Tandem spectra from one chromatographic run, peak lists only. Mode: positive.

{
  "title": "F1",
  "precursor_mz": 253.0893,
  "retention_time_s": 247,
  "peaks": {"195.0358": 100, "116.9680": 65, "59.0626": 42, "253.0901": 11, "134.9784": 6, "88.9379": 3, "152.9900": 2, "114.9519": 2}
}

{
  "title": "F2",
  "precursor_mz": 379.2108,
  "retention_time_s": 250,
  "peaks": {"149.0236": 100, "214.9519": 62, "318.9943": 45, "256.9716": 40, "362.3367": 37, "258.9603": 29, "275.0054": 23, "280.0958": 19, "217.0180": 16, "59.0614": 6}
}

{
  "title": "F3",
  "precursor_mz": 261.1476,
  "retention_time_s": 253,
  "peaks": {"98.9760": 100, "140.0041": 58, "180.9830": 55, "201.0621": 46, "159.0325": 41, "160.0013": 27, "158.9995": 27, "201.0207": 23, "141.0036": 10, "114.0688": 6}
}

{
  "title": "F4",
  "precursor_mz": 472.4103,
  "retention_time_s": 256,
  "peaks": {"472.4141": 100, "59.0629": 64, "413.2574": 15, "437.3425": 4, "352.2573": 4, "414.2688": 3, "338.2481": 3, "413.2740": 2, "267.2762": 2, "264.0167": 2}
}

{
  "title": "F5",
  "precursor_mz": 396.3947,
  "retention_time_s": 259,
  "peaks": {"149.0235": 100, "59.0626": 75, "379.2055": 43, "396.3944": 43, "261.1472": 12, "249.0760": 8, "119.0703": 7, "101.0613": 7, "71.0881": 4, "113.1308": 4}
}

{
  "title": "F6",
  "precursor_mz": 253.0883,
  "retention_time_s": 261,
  "peaks": {"195.0354": 100, "116.9679": 70, "59.0626": 42, "253.0891": 10, "134.9787": 7, "152.9880": 3, "114.9518": 3, "88.9379": 3}
}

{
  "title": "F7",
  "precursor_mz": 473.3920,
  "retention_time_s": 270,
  "peaks": {"59.0627": 100, "473.3923": 98, "195.0352": 56, "279.0922": 28, "237.0832": 19, "116.9656": 12, "413.2582": 12, "390.9614": 3, "305.0985": 2, "293.1748": 2}
}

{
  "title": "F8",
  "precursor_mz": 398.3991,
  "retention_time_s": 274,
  "peaks": {"338.3413": 100, "59.0624": 46, "339.3468": 42, "398.3998": 28, "321.3163": 13, "60.0638": 12, "303.3040": 8, "381.3506": 5, "135.1183": 5, "121.1021": 3}
}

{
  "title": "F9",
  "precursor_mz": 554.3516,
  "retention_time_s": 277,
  "peaks": {"217.0168": 100, "554.3527": 23, "360.3251": 6, "371.1012": 4, "355.0666": 3, "436.3000": 2}
}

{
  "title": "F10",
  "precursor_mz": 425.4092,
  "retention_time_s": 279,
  "peaks": {"88.0762": 100, "239.1516": 7, "89.0599": 5, "240.1424": 4}
}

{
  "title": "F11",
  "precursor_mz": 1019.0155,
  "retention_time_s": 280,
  "peaks": {"344.3498": 100, "681.6807": 84, "679.3633": 5, "680.3716": 4, "343.3499": 3, "343.2737": 2, "259.1703": 2, "680.6808": 1}
}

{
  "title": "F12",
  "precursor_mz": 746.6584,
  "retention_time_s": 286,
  "peaks": {"409.3289": 100, "360.3231": 44, "746.6671": 13, "125.1067": 3, "184.0711": 2, "408.0234": 1}
}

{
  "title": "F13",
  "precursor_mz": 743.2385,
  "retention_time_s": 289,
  "peaks": {"743.2377": 100, "122.0823": 14, "59.0637": 10, "661.2509": 8, "683.5131": 6, "123.0860": 6, "184.0704": 2, "699.2355": 2, "643.2906": 2, "621.2814": 1}
}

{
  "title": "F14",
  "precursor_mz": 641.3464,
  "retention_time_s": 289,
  "peaks": {"624.3166": 100, "641.3436": 17, "512.1910": 15, "568.2535": 14, "511.1902": 10, "567.2502": 5, "623.3158": 4, "510.1859": 4, "456.1299": 3, "455.1300": 3}
}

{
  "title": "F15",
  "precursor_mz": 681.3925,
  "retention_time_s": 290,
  "peaks": {"621.3072": 100, "509.1806": 30, "565.2411": 24, "59.0633": 12, "453.1222": 7, "335.1763": 7, "622.3121": 6, "279.1137": 4, "271.2041": 3, "223.0510": 3}
}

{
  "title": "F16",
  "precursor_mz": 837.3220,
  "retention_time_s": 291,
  "peaks": {"837.3120": 100, "643.2877": 99, "217.0174": 20, "217.1074": 3, "719.2917": 2, "719.2757": 1}
}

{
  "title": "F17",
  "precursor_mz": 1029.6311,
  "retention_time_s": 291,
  "peaks": {"643.2885": 100, "1029.6212": 42, "622.3092": 17, "621.3042": 16, "639.3322": 8, "638.3357": 3, "409.3295": 3, "566.2463": 2, "509.1839": 1}
}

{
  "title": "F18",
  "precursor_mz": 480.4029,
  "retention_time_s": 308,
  "peaks": {"445.3663": 100, "480.3998": 77, "463.3784": 20, "307.2996": 7, "289.2881": 6, "139.0745": 6, "427.3584": 6, "417.3737": 5, "174.1488": 5, "403.3581": 4}
}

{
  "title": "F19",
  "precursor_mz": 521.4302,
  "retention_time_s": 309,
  "peaks": {"521.4272": 100, "59.0626": 39, "504.3208": 11, "195.0318": 10, "445.3802": 6, "503.4211": 5, "403.3607": 5, "503.3277": 4, "447.2720": 4, "418.9813": 4}
}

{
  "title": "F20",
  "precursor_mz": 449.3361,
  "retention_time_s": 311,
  "peaks": {"59.0624": 100, "449.3425": 97, "195.0330": 15, "431.3976": 15, "400.2517": 15, "388.9939": 4}
}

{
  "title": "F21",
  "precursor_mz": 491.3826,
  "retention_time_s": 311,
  "peaks": {"491.3885": 100, "59.0624": 53, "456.3589": 39, "117.0365": 3, "195.0368": 3, "379.1736": 2, "195.0259": 1}
}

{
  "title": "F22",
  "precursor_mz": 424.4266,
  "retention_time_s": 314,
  "peaks": {"424.4252": 100, "59.0621": 74, "407.3362": 14, "239.1484": 14, "407.3701": 4, "89.0608": 3, "133.0874": 3, "366.3651": 3, "407.2740": 2, "364.1997": 2}
}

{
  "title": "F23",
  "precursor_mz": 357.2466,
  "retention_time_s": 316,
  "peaks": {"357.2496": 100, "348.2434": 32, "284.2655": 17, "236.2384": 17, "162.9445": 12, "264.2672": 11, "118.9201": 6, "184.0723": 6, "240.0293": 5, "340.3670": 4}
}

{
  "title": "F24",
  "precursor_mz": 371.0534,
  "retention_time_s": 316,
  "peaks": {"371.0526": 100, "195.0355": 71, "116.9666": 34, "59.0629": 22, "329.0065": 18, "353.0508": 16, "268.2769": 10, "232.9835": 7, "161.0299": 6, "268.9380": 5}
}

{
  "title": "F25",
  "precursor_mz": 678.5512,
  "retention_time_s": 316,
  "peaks": {"678.5509": 100, "184.0725": 20, "185.0757": 11, "186.0777": 10, "660.5387": 3, "124.9990": 1, "187.0817": 1, "86.0981": 1, "191.1681": 1}
}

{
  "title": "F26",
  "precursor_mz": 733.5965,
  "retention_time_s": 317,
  "peaks": {"675.5392": 100, "184.0712": 46, "715.5667": 5}
}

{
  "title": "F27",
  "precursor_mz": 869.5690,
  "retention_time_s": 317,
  "peaks": {"675.5415": 100, "184.0721": 29, "869.5800": 17, "749.4764": 9, "697.5258": 8, "698.5568": 4, "699.5176": 3, "784.4897": 2, "675.4907": 1}
}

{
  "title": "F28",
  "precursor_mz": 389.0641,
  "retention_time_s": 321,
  "peaks": {"195.0367": 100, "116.9679": 28, "371.0564": 17, "389.0662": 7, "134.9770": 4, "152.9872": 2, "329.0111": 2}
}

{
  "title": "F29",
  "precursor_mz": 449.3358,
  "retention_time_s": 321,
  "peaks": {"449.3323": 100, "59.0626": 91, "419.2329": 29, "254.9995": 17, "195.0365": 7, "196.0397": 2}
}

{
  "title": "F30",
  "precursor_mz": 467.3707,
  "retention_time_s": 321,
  "peaks": {"467.3714": 100, "381.3176": 14, "381.2896": 10, "222.0137": 9, "356.9825": 8, "195.0292": 2}
}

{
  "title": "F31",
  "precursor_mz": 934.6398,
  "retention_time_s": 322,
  "peaks": {"934.6374": 100, "749.4240": 27, "693.3608": 17, "527.2975": 14, "637.2978": 12, "731.4120": 11, "805.4870": 9, "581.2354": 8, "471.2386": 8, "675.3484": 8}
}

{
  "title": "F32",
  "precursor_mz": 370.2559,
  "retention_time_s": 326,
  "peaks": {"370.2565": 100, "162.9451": 25, "361.2490": 22, "262.2523": 20, "180.9586": 7, "118.9211": 6, "136.9281": 6, "184.0751": 3, "240.0291": 3, "222.0196": 3}
}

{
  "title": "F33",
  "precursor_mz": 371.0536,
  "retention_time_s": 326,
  "peaks": {"371.0503": 100, "195.0354": 91, "116.9686": 34, "162.9450": 23, "329.0076": 22, "59.0634": 19, "361.7511": 17, "353.0480": 16, "310.9975": 14, "262.2519": 11}
}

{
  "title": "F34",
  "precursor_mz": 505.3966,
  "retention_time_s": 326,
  "peaks": {"59.0624": 100, "445.2588": 43, "488.3353": 33, "470.3676": 33, "311.2444": 27}
}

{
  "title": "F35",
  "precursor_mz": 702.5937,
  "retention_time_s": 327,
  "peaks": {"184.0732": 100, "185.0761": 21, "684.5549": 4, "124.9993": 3, "700.3168": 2, "86.0971": 1}
}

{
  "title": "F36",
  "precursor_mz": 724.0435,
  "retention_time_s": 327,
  "peaks": {"664.4658": 100, "540.4744": 74, "541.4766": 20, "665.4597": 18, "665.4788": 11, "518.4969": 5, "724.0510": 4, "146.9818": 3, "500.4829": 2, "262.2562": 2}
}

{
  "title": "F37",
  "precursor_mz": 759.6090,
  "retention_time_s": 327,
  "peaks": {"701.5579": 100, "184.0732": 41, "699.5327": 2, "185.0735": 2, "683.5662": 2, "664.4475": 1}
}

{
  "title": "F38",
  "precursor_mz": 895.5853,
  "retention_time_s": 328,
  "peaks": {"701.5576": 100, "895.5750": 23, "184.0731": 20, "723.5425": 5}
}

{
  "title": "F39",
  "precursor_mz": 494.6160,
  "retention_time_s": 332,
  "peaks": {"453.3252": 100, "453.3970": 85, "477.3157": 53, "270.2483": 38, "365.1891": 33, "453.3883": 32, "477.3481": 23, "453.3679": 22, "431.3911": 21, "59.0604": 11}
}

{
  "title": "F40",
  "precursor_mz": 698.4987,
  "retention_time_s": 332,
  "peaks": {"698.4996": 100, "653.4380": 25, "119.0842": 13, "519.3704": 4, "639.4572": 4, "533.3503": 4, "385.2995": 4, "504.4466": 2, "515.4512": 1, "681.4561": 1}
}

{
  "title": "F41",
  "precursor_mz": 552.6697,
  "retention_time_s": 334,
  "peaks": {"552.6718": 100, "59.0631": 25, "470.3732": 21, "470.3369": 7, "535.4519": 7, "341.0206": 5, "469.3566": 5, "534.5185": 5, "535.5024": 5, "371.1044": 4}
}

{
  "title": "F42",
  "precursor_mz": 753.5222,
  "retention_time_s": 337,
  "peaks": {"184.0736": 100, "624.4991": 14, "185.0806": 10, "100.1126": 9, "119.0839": 8}
}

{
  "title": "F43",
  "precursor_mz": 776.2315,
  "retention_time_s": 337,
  "peaks": {"776.2307": 100, "371.1000": 38, "355.0690": 36, "184.0726": 28, "445.1205": 24, "429.0878": 20, "741.1929": 16, "281.0497": 15, "341.0190": 11, "503.1062": 11}
}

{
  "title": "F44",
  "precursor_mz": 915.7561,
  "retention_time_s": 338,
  "peaks": {"469.3283": 100, "469.3613": 77, "721.5911": 21, "855.4841": 8, "708.5294": 7, "721.5534": 6, "711.5323": 6, "237.0798": 5, "195.0452": 4, "830.5670": 3}
}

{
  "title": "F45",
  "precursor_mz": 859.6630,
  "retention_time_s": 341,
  "peaks": {"859.6581": 100, "184.0729": 10, "283.0164": 10, "577.5231": 6, "413.2640": 5, "777.5181": 4, "625.5360": 4, "711.5524": 3, "799.5328": 2, "594.4731": 2}
}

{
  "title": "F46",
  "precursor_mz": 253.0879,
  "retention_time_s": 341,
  "peaks": {"195.0371": 100, "116.9679": 75, "59.0626": 47, "134.9788": 7, "114.9529": 3, "88.9370": 3, "152.9902": 2}
}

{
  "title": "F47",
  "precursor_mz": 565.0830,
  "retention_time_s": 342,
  "peaks": {"371.0551": 100, "195.0351": 17, "329.0070": 12, "565.0842": 7, "311.0003": 3, "353.0455": 2, "116.9689": 2, "268.9606": 2, "295.0002": 2, "252.9508": 1}
}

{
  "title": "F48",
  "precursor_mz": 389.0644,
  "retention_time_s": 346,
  "peaks": {"195.0354": 100, "116.9684": 29, "371.0519": 19, "389.0637": 5, "134.9781": 5, "152.9893": 2, "329.0075": 2}
}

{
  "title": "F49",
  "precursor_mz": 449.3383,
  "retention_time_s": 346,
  "peaks": {"59.0636": 100, "328.9153": 9, "85.1031": 5, "195.0415": 5}
}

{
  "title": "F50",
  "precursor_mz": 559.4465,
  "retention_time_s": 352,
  "peaks": {"559.4509": 100, "59.0621": 59, "524.4307": 2, "499.1453": 2, "116.9714": 2, "365.1229": 1, "365.1425": 1}
}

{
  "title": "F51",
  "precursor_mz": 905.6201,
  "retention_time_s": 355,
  "peaks": {"628.5370": 100, "888.5659": 19, "627.5341": 18, "341.3046": 3, "342.3085": 3}
}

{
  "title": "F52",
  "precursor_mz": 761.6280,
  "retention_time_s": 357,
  "peaks": {"703.5737": 100, "184.0743": 30, "761.6257": 14, "685.5665": 1}
}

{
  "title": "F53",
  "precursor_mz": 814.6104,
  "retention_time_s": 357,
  "peaks": {"756.5519": 100, "814.6015": 19, "184.0739": 13, "629.5412": 3}
}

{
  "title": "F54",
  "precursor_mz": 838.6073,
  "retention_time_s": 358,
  "peaks": {"780.5522": 100, "838.6068": 15, "184.0741": 12}
}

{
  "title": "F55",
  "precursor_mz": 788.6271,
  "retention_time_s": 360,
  "peaks": {"788.6238": 100, "184.0729": 21, "730.5356": 14, "603.5336": 11, "647.5009": 7, "770.6112": 1, "780.5459": 1, "361.2762": 1, "728.5724": 1}
}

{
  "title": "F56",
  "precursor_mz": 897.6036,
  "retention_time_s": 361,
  "peaks": {"703.5733": 100, "184.0728": 19, "897.6023": 19, "685.5616": 1}
}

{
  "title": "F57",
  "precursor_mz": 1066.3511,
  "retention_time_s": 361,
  "peaks": {"703.5721": 100, "725.5569": 60, "704.5731": 37, "1066.3480": 35, "726.5594": 22, "184.0719": 18, "666.4777": 11, "667.4878": 4, "542.4922": 3, "726.5167": 2}
}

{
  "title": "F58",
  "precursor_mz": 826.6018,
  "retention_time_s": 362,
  "peaks": {"768.5531": 100, "826.6009": 25, "184.0735": 13}
}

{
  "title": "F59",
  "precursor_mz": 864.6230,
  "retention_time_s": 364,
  "peaks": {"806.5684": 100, "864.6208": 17, "184.0737": 11}
}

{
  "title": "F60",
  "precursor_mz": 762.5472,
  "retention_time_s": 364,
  "peaks": {"704.5762": 100, "762.5490": 82, "184.0738": 27, "621.4855": 8, "703.5731": 8, "185.0749": 4, "502.3269": 4, "733.0199": 2, "703.4838": 2, "760.1616": 1}
}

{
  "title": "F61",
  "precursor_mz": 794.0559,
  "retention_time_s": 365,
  "peaks": {"184.0731": 100, "782.5715": 85, "783.5798": 40, "370.3559": 25, "371.3575": 23, "735.4388": 16, "502.3360": 13, "717.2774": 11, "745.4769": 10, "599.5024": 9}
}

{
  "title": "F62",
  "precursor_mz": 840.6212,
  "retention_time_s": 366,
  "peaks": {"782.5676": 100, "840.6191": 17, "184.0732": 13}
}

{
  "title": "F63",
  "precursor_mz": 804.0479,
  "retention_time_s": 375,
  "peaks": {"783.5706": 100, "782.5673": 71, "184.0732": 54, "784.5747": 50, "185.0773": 6, "745.4821": 5, "745.5576": 4, "621.4818": 3, "785.5942": 2, "780.5745": 1}
}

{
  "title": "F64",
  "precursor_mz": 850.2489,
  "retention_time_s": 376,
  "peaks": {"850.2488": 100, "355.0696": 42, "371.0999": 29, "445.1178": 21, "341.0185": 15, "281.0507": 13, "806.5590": 13, "503.1022": 12, "815.2035": 12, "429.0856": 10}
}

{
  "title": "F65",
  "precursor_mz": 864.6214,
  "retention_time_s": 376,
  "peaks": {"806.5650": 100, "864.6199": 12, "184.0734": 11}
}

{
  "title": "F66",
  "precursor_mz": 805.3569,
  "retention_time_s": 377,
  "peaks": {"746.4766": 100, "622.4847": 74, "184.0737": 66, "782.5710": 47, "784.5754": 34, "621.4884": 29, "783.5698": 26, "785.5833": 22, "745.4781": 19, "600.5112": 9}
}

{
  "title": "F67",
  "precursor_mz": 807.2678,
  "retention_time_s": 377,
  "peaks": {"184.0737": 100, "185.0766": 23, "804.9767": 9, "125.0003": 5, "86.0981": 3, "496.3414": 1}
}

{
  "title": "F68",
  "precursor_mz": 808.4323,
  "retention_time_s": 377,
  "peaks": {"184.0736": 100, "185.0768": 34, "186.0781": 13, "805.9821": 7, "125.0001": 4}
}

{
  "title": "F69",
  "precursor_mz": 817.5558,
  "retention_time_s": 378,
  "peaks": {"759.5712": 100, "184.0726": 40, "806.5658": 25, "808.5793": 9, "783.5734": 9, "758.5632": 9, "784.5798": 6, "185.0768": 6, "809.5945": 5, "645.4838": 5}
}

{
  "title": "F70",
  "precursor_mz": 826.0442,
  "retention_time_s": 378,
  "peaks": {"826.0367": 100, "184.0731": 15, "623.5078": 12, "550.3229": 10, "478.3076": 7, "783.5912": 6, "479.3283": 5, "661.9164": 3, "478.3292": 2}
}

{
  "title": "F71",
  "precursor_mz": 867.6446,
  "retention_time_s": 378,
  "peaks": {"809.5812": 100, "867.6369": 21, "808.5768": 11, "184.0739": 10, "806.5624": 3, "607.5522": 2, "185.0773": 2, "807.5786": 1}
}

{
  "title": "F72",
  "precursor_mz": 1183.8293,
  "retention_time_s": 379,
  "peaks": {"804.5464": 100, "782.5704": 80, "1183.8240": 54, "783.5757": 35, "780.5549": 18, "806.5609": 16, "805.5599": 16, "184.0712": 12, "792.5851": 9, "744.5477": 9}
}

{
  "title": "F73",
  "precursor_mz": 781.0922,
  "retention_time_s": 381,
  "peaks": {"184.0731": 100, "760.5751": 75, "759.5703": 60, "758.5687": 54, "761.5762": 52, "597.4847": 40, "721.4737": 37, "722.4778": 23, "598.4881": 18, "762.5792": 14}
}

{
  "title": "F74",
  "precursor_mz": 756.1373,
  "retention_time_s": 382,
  "peaks": {"184.0724": 100, "185.0765": 6, "732.5332": 5, "732.5905": 5, "86.0967": 1}
}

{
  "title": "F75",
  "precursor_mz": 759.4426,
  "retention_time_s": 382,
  "peaks": {"184.0729": 100, "185.0755": 35, "757.1347": 18, "125.0002": 10, "184.9627": 6, "86.0980": 4, "497.3418": 4, "184.8501": 4, "496.3392": 3, "576.5036": 3}
}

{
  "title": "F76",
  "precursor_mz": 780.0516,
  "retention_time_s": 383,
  "peaks": {"759.5706": 100, "758.5671": 70, "184.0735": 56, "760.5718": 48, "185.0762": 8, "721.4756": 7, "597.4855": 5, "186.0766": 2, "761.5745": 1, "575.5032": 1}
}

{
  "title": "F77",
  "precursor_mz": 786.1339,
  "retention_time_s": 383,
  "peaks": {"184.0724": 100, "185.0761": 38, "186.0775": 28, "187.0815": 5, "125.0002": 4, "784.0548": 3, "783.0494": 3, "86.0973": 3, "780.5372": 2}
}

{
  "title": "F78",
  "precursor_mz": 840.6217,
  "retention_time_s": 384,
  "peaks": {"782.5671": 100, "840.6145": 18, "184.0732": 13, "655.5646": 4}
}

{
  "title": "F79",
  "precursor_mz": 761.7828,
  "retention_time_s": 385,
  "peaks": {"184.0734": 100, "185.0764": 52, "186.0778": 39, "759.1360": 6, "187.0808": 5, "124.9998": 3}
}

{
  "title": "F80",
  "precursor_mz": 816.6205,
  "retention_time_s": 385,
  "peaks": {"758.5663": 100, "184.0732": 15, "816.6190": 14}
}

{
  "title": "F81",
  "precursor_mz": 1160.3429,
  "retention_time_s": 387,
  "peaks": {"780.5453": 100, "758.5682": 64, "1160.3362": 46, "804.5483": 45, "782.5635": 33, "781.5515": 16, "184.0735": 10, "721.4731": 9, "759.5837": 4, "759.5529": 3}
}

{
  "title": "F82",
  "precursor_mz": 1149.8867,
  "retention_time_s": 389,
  "peaks": {"758.5669": 100, "759.5706": 50, "782.5654": 50, "783.5711": 24, "184.0733": 11, "781.5533": 6, "784.5845": 6, "780.5513": 5, "760.5757": 4}
}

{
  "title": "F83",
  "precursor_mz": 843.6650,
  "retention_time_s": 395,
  "peaks": {"785.5855": 100, "184.0732": 11, "784.5825": 8, "185.0763": 2}
}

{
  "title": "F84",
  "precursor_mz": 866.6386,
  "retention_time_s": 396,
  "peaks": {"808.5823": 100, "866.6340": 17, "184.0733": 11}
}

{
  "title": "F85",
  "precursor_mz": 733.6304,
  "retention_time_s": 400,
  "peaks": {"184.0735": 100, "185.0765": 34, "186.0780": 13, "715.6011": 5, "124.9990": 3, "731.2540": 3, "86.0974": 1}
}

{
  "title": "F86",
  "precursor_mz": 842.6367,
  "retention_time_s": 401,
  "peaks": {"784.5823": 100, "842.6362": 14, "184.0734": 12}
}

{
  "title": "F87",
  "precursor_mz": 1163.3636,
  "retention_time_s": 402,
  "peaks": {"784.5788": 100, "758.5621": 41, "1163.3584": 17, "785.5861": 12, "184.0729": 11, "766.5762": 9, "759.5713": 8, "808.5803": 7, "742.5690": 6, "734.5659": 6}
}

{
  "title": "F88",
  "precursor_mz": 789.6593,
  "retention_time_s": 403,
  "peaks": {"731.6043": 100, "184.0738": 39, "730.4855": 24, "772.5837": 9, "784.5795": 8, "606.4933": 5, "186.0793": 2, "185.0758": 2, "729.4825": 2, "604.5333": 2}
}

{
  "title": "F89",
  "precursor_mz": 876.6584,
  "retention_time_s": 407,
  "peaks": {"818.6044": 100, "876.6553": 15, "184.0733": 10, "794.5611": 3, "577.5188": 1}
}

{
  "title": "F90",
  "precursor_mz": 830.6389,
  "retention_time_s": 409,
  "peaks": {"772.5807": 100, "830.6349": 21, "184.0734": 15, "771.4865": 5, "647.5027": 4, "760.5848": 2, "808.5793": 1}
}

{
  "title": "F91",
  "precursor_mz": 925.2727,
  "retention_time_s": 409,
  "peaks": {"925.2694": 100, "731.6071": 23, "355.0724": 20, "371.0999": 18, "890.2365": 14, "356.0726": 13, "372.1023": 13, "429.0860": 12, "445.1122": 10, "430.0870": 10}
}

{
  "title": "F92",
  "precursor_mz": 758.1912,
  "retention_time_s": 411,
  "peaks": {"184.0737": 100, "185.0764": 5, "124.9996": 3, "756.1498": 2, "86.0969": 1, "740.6134": 1}
}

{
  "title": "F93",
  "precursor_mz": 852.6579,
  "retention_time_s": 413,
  "peaks": {"794.6038": 100, "852.6541": 14, "184.0729": 11}
}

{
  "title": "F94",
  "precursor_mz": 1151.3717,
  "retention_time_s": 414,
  "peaks": {"782.5641": 100, "760.5840": 99, "1151.3608": 36, "761.5901": 14, "783.5684": 11, "184.0742": 10, "723.4879": 5, "745.5932": 4, "723.5129": 2, "784.5912": 2}
}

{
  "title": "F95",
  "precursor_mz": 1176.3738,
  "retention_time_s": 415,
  "peaks": {"760.5845": 100, "1176.3628": 66, "782.5659": 37, "761.5952": 32, "798.5996": 28, "795.6067": 22, "834.6040": 19, "758.5663": 18, "832.5871": 16, "184.0745": 16}
}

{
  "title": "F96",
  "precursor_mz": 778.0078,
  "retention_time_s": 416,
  "peaks": {"760.5860": 100, "184.0725": 75, "636.5425": 58, "388.2889": 44, "761.5859": 38, "387.2845": 26, "637.5370": 14, "362.2781": 13, "390.3083": 12, "389.3095": 11}
}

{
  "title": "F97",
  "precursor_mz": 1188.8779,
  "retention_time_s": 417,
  "peaks": {"810.5995": 100, "1188.8640": 76, "760.5812": 73, "761.5830": 49, "811.6053": 43, "184.0728": 35, "786.5985": 33, "782.5545": 31, "772.5773": 24, "783.5690": 22}
}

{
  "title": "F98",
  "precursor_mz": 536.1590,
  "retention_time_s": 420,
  "peaks": {"281.0510": 100, "503.1095": 53, "519.1364": 40, "415.0359": 30, "326.9672": 20, "147.0658": 13, "341.0177": 12, "221.0846": 12, "299.0636": 11, "265.0265": 10}
}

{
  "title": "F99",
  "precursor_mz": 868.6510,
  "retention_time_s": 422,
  "peaks": {"810.5984": 100, "868.6516": 16, "184.0730": 11}
}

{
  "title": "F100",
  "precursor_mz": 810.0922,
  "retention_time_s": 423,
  "peaks": {"184.0733": 100, "807.9981": 5, "808.5805": 5, "786.5988": 4, "787.6050": 4, "124.9999": 3, "750.5114": 2, "626.5180": 2, "524.3692": 2, "810.0875": 2}
}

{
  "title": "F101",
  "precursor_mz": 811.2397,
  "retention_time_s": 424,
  "peaks": {"184.0736": 100, "185.0765": 17, "808.9946": 5, "125.0001": 5, "86.0977": 2, "807.9978": 2, "524.3692": 1}
}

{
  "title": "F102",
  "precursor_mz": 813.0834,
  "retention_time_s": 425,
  "peaks": {"184.0734": 100, "185.0762": 19, "186.0771": 8, "124.9999": 3, "809.9982": 2, "86.0968": 2}
}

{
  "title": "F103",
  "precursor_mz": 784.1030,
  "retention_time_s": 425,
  "peaks": {"184.0728": 100, "627.5317": 9, "185.0765": 5, "761.5849": 4, "341.3052": 4, "762.5801": 3, "763.5964": 3, "781.5519": 3, "782.5731": 2, "125.0020": 2}
}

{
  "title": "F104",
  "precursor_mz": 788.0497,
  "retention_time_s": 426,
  "peaks": {"184.0728": 100, "185.0759": 26, "124.9998": 5, "785.0760": 4, "86.0973": 3, "186.0770": 2, "525.3701": 1}
}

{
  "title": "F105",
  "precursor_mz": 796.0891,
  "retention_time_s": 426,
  "peaks": {"787.6024": 100, "786.5983": 69, "788.6045": 50, "184.0731": 33, "654.5482": 4, "185.0763": 4, "655.5529": 1}
}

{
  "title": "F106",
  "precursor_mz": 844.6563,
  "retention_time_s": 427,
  "peaks": {"786.5962": 100, "844.6489": 14, "184.0731": 12}
}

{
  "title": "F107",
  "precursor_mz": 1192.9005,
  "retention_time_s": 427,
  "peaks": {"786.5970": 100, "787.6002": 96, "788.6038": 43, "811.5990": 39, "810.5958": 36, "812.6071": 33, "184.0722": 13, "813.6183": 12, "259.1687": 12, "808.5842": 9}
}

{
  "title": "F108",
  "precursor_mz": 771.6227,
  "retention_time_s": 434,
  "peaks": {"771.6192": 100, "630.5518": 26, "184.0733": 23, "629.5471": 2, "185.0771": 1, "753.6288": 1}
}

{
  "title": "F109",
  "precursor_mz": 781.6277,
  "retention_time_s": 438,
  "peaks": {"781.6165": 100, "722.5441": 25, "598.5511": 14, "640.5692": 1, "184.0734": 1, "576.5685": 1, "779.1130": 1}
}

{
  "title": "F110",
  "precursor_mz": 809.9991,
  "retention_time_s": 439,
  "peaks": {"184.0730": 100, "750.5147": 16, "626.5133": 13, "625.5210": 5, "787.5903": 4, "603.5450": 3, "604.5387": 3, "785.6378": 3, "748.5599": 3, "86.0987": 3}
}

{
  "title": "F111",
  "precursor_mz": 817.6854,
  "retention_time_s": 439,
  "peaks": {"759.6339": 100, "184.0735": 31, "759.5573": 9, "758.5160": 9, "812.6091": 4, "465.3438": 2, "634.5275": 2}
}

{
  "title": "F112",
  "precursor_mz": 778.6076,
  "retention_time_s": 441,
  "peaks": {"637.5532": 100, "720.5823": 19, "389.3026": 16, "387.2870": 15, "392.2917": 6, "390.2738": 6, "579.5306": 5, "361.2736": 4, "386.2775": 3, "418.3091": 3}
}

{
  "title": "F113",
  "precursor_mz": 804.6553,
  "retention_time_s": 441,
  "peaks": {"746.6021": 100, "804.6511": 22, "184.0727": 16, "663.5662": 3}
}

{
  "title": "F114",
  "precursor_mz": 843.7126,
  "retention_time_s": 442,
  "peaks": {"785.6484": 100, "184.0726": 20, "785.5787": 9, "784.5449": 3, "664.6233": 2, "826.6641": 2, "660.5400": 1}
}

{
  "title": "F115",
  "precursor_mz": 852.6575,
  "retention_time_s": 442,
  "peaks": {"794.6033": 100, "852.6508": 25, "184.0726": 12, "792.5072": 2}
}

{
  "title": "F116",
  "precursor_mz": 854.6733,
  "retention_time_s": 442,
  "peaks": {"796.6172": 100, "854.6652": 16, "184.0731": 12, "795.6093": 1}
}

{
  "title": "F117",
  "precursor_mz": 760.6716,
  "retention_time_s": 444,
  "peaks": {"184.0732": 100, "185.0764": 21, "742.6275": 6, "758.1878": 5, "124.9999": 3, "86.0972": 2}
}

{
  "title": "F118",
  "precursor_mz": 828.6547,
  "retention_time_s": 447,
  "peaks": {"770.6030": 100, "828.6468": 40, "184.0723": 15, "385.2755": 3, "444.3170": 2, "687.5659": 1, "769.4859": 1}
}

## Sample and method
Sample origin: Homo sapiens
Study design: Fasted plasma from bipolar disorder patients and healthy controls was profiled by lipidomics after a 7-day diet journaling period. The aim is to find differences in lipid concentrations between bipolar and control subjects while correcting for diet, age, gender and medication.
Material: fasted plasma
Method: positive mode QTOF
Clinical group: bipolar disorder (type I)
Data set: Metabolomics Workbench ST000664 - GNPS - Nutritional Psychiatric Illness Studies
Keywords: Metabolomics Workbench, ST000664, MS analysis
